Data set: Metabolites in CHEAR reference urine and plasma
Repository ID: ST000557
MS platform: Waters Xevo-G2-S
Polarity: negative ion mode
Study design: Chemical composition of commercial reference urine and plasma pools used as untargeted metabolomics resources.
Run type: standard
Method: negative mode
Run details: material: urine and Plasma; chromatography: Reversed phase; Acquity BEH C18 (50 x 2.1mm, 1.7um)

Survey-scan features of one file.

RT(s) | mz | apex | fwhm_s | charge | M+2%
257 | 581.032 | 1.5e3 | 16 | - | -
258 | 457.001 | 2.6e3 | 11 | - | -
258 | 226.996 | 2.6e3 | 14 | - | -
258 | 364.997 | 2.5e3 | 14 | - | -
258 | 382.993 | 2.4e3 | 17 | - | -
258 | 220.990 | 2.2e3 | 11 | - | -
258 | 587.008 | 2.0e3 | 9 | - | -
258 | 575.017 | 2.0e3 | 6 | - | -
258 | 569.026 | 1.9e3 | 13 | - | -
258 | 317.007 | 1.7e3 | 6 | - | -
258 | 539.020 | 1.5e3 | 14 | - | -
258 | 294.984 | 1.5e3 | 6 | - | -
258 | 234.990 | 1.4e3 | 9 | - | -
259 | 264.984 | 2.6e3 | 12 | - | -
259 | 440.994 | 2.6e3 | 8 | - | -
259 | 202.992 | 2.4e3 | 32 | - | -
259 | 194.904 | 2.3e3 | 6 | - | -
259 | 329.008 | 2.2e3 | 20 | - | -
259 | 230.986 | 2.1e3 | 13 | - | -
259 | 545.008 | 1.9e3 | 10 | - | -
259 | 400.989 | 1.9e3 | 6 | - | -
259 | 346.985 | 1.8e3 | 10 | - | -
259 | 645.043 | 1.8e3 | 8 | - | -
259 | 751.015 | 1.7e3 | 11 | - | -
259 | 376.978 | 1.5e3 | 17 | - | -
260 | 304.998 | 2.8e3 | 14 | - | -
260 | 347.000 | 2.2e3 | 10 | - | -
260 | 240.999 | 2.2e3 | 6 | - | -
260 | 609.009 | 2.2e3 | 9 | - | -
260 | 114.934 | 2.0e3 | 87 | - | -
260 | 475.011 | 1.9e3 | 9 | - | -
260 | 617.002 | 1.9e3 | 13 | - | -
260 | 512.987 | 1.8e3 | 9 | - | -
260 | 387.025 | 1.7e3 | 5 | - | -
260 | 313.006 | 1.7e3 | 12 | - | -
260 | 723.026 | 1.4e3 | 8 | - | -
260 | 501.033 | 1.4e3 | 12 | - | -
261 | 402.999 | 2.8e3 | 7 | - | -
261 | 312.990 | 2.7e3 | 8 | - | -
261 | 338.989 | 2.5e3 | 24 | - | -
